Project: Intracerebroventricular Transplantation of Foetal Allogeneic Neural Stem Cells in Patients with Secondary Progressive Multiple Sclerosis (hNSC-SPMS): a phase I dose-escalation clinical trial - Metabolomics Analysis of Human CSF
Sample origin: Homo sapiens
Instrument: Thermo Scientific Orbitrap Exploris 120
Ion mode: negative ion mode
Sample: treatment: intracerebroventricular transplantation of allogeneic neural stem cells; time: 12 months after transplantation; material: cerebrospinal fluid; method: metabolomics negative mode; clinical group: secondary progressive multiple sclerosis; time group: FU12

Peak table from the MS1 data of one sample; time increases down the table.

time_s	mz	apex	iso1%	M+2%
50	129.0188	1.0e5	-	-
50	882.7665	8.6e4	-	-
50	568.8958	8.5e4	-	-
50	768.8158	8.4e4	-	-
50	248.9854	8.3e4	-	-
50	498.9024	4.8e5	22	-
50	564.8741	4.6e5	-	-
50	450.9226	3.0e5	-	-
50	670.8385	2.9e5	-	-
50	490.9152	2.4e5	-	-
50	628.8277	1.9e5	-	-
50	460.9255	1.8e5	-	-
50	580.8480	1.8e5	-	-
50	734.7919	1.7e5	-	-
50	710.8308	1.7e5	-	-
50	144.9754	1.5e5	-	-
50	526.8972	1.4e5	-	-
50	287.9771	1.3e5	-	-
50	426.9354	1.3e5	-	-
50	702.8436	1.2e5	-	-
50	686.8127	9.8e4	-	-
50	248.9394	9.2e4	-	-
50	750.7656	9.1e4	-	-
50	598.8718	8.2e4	-	-
50	151.0612	7.0e4	-	-
50	352.9454	1.4e6	8	-
50	392.9380	9.9e5	-	-
50	458.9099	7.1e5	11	-
50	220.9446	4.1e5	-	-
50	588.8354	3.9e5	-	-
50	302.9477	3.0e5	-	-
50	522.8635	3.0e5	-	-
50	368.9193	2.7e5	-	-
50	546.8247	1.8e5	-	-
50	694.7995	1.8e5	-	-
50	474.8838	1.8e5	-	-
50	378.9223	1.7e5	-	-
50	652.7892	1.4e5	-	-
50	514.8763	1.3e5	-	-
50	824.7254	1.3e5	-	-
50	498.8450	1.2e5	-	-
50	628.7704	1.1e5	-	-
50	492.9069	1.1e5	-	-
50	516.8684	1.0e5	-	-
50	792.7767	8.7e4	-	-
51	310.9350	1.3e6	5	-
51	376.9067	7.7e5	-	-
51	416.8992	5.3e5	-	-
51	244.9631	4.8e5	-	-
51	482.8711	4.5e5	-	-
51	334.8962	4.3e5	-	-
51	173.1044	4.3e5	-	-
51	400.8678	4.1e5	-	-
51	188.9393	4.1e5	-	-
51	272.9580	3.9e5	-	-
51	612.7966	3.4e5	-	-
51	190.9550	3.4e5	-	-
51	408.9120	2.1e5	-	-
51	718.7610	2.1e5	-	-
51	506.8322	2.0e5	-	-
51	440.8605	1.8e5	-	-
51	392.8806	1.7e5	-	-
51	256.9268	1.7e5	-	-
51	432.8731	1.4e5	-	-
51	444.8942	1.3e5	-	-
51	115.0513	1.1e5	-	-
51	362.8910	1.0e5	-	-
51	644.8020	1.0e5	-	-
51	306.9369	8.7e4	-	-
51	402.8835	8.6e4	-	-
51	347.8858	8.5e4	-	-
51	540.8294	7.4e4	-	-
51	550.8583	7.1e4	-	-
51	85.0293	6.7e4	-	-
51	840.6990	6.7e4	-	-
51	288.9320	6.7e4	-	-
51	476.8992	6.6e4	-	-
51	162.9601	1.2e6	-	-
51	228.9318	1.0e6	-	-
51	268.9244	3.0e5	-	-
51	304.9400	2.7e5	-	-
51	294.9035	2.7e5	-	-
51	122.9676	2.5e5	-	-
51	338.9298	2.3e5	-	-
51	326.9089	2.3e5	-	-
51	206.9499	1.9e5	-	-
51	286.8905	1.4e5	-	-
51	434.8652	1.4e5	-	-
51	296.9193	1.3e5	-	-
51	264.9263	1.2e5	-	-
51	350.8700	1.1e5	-	-
51	312.9143	1.0e5	-	-
51	758.7535	9.2e4	-	-
51	474.8579	9.1e4	-	-
51	538.8375	8.8e4	-	-
51	522.8062	7.6e4	-	-
51	710.7740	7.5e4	-	-
51	416.8419	7.4e4	-	-
51	330.8982	6.9e4	-	-
51	244.9058	1.9e5	-	-
